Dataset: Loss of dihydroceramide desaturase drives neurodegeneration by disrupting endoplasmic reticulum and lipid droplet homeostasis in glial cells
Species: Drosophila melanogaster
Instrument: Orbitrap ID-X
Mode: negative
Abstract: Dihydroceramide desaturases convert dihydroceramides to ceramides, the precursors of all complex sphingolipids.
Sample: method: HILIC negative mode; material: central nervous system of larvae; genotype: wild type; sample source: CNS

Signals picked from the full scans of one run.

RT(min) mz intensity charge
2.58 117.036 1.8e3 -
2.61 155.046 6.8e3 -
2.61 118.051 6.1e3 -
2.61 170.997 4.6e3 -
2.61 232.925 3.8e3 -
2.61 170.024 3.7e3 -
2.61 153.030 3.4e3 -
2.61 136.863 3.0e3 -
2.61 171.832 2.6e3 -
2.61 127.015 2.2e3 -
2.64 89.023 1.3e4 -
2.64 68.013 1.1e4 -
2.64 148.040 6.9e3 1
2.64 146.046 4.1e3 -
2.64 169.833 2.9e3 -
2.64 123.020 2.7e3 -
2.64 93.035 2.5e3 -
2.64 135.056 2.5e3 -
2.67 167.837 4.8e3 -
2.67 122.036 3.9e3 -
2.67 145.050 3.8e3 -
2.67 169.834 3.2e3 -
2.67 122.025 3.1e3 -
2.67 164.046 2.5e3 -
2.67 110.036 2.5e3 -
2.67 159.066 2.4e3 -
2.70 173.009 5.8e3 -
2.70 117.030 3.4e3 -
2.70 157.087 3.2e3 -
2.70 286.912 3.0e3 -
2.70 134.036 2.9e3 -
2.70 132.954 2.7e3 -
2.70 356.135 2.3e3 -
2.70 211.931 1.8e3 -
2.73 156.041 6.9e3 -
2.73 155.046 6.7e3 -
2.73 137.035 5.0e3 -
2.73 162.031 5.0e3 -
2.73 187.072 4.9e3 -
2.73 154.026 3.7e3 -
2.73 209.934 3.1e3 -
2.73 172.028 2.6e3 -
2.73 112.040 2.5e3 -
2.73 99.045 2.5e3 -
2.73 128.998 2.2e3 -
2.73 169.087 2.0e3 -
2.73 111.937 1.8e3 -
2.76 136.890 8.5e3 -
2.76 169.098 8.1e3 -
2.76 173.494 7.0e3 -
2.76 147.030 5.7e3 -
2.76 171.067 5.1e3 -
2.76 132.020 5.0e3 -
2.76 137.892 4.6e3 -
2.76 119.947 3.8e3 -
2.76 144.020 3.2e3 -
2.76 440.874 2.6e3 -
2.76 115.051 2.4e3 -
2.76 153.007 2.2e3 -
2.79 312.908 1.6e4 1
2.79 157.052 1.6e4 -
2.79 210.932 1.1e4 -
2.79 157.123 9.8e3 -
2.79 187.097 5.7e3 -
2.79 99.926 4.6e3 -
2.79 275.935 4.3e3 -
2.79 132.954 4.2e3 -
2.79 144.056 4.1e3 -
2.79 434.894 3.8e3 -
2.79 185.082 3.7e3 -
2.79 146.046 3.3e3 -
2.79 208.931 3.2e3 -
2.79 173.045 3.2e3 -
2.79 158.047 2.9e3 -
2.79 277.931 2.8e3 -
2.79 215.092 2.7e3 -
2.79 210.052 2.7e3 -
2.79 144.030 2.5e3 -
2.79 161.047 2.4e3 -
2.79 156.066 2.3e3 -
2.79 130.996 2.3e3 -
2.79 259.921 2.2e3 -
2.79 140.035 2.0e3 -
2.79 68.996 1.9e3 -
2.79 329.153 1.9e3 -
2.79 215.056 1.8e3 -
2.79 179.056 1.8e3 -
2.79 82.041 1.7e3 -
2.82 276.932 1.5e4 -
2.82 135.895 1.3e4 -
2.82 283.259 1.3e4 -
2.82 130.957 1.0e4 -
2.82 110.025 7.5e3 -
2.82 329.922 7.1e3 -
2.82 210.983 5.6e3 -
2.82 311.912 4.9e3 -
2.82 111.019 4.9e3 -
2.82 142.051 4.8e3 -
2.82 162.982 4.4e3 -
2.82 246.053 4.1e3 -
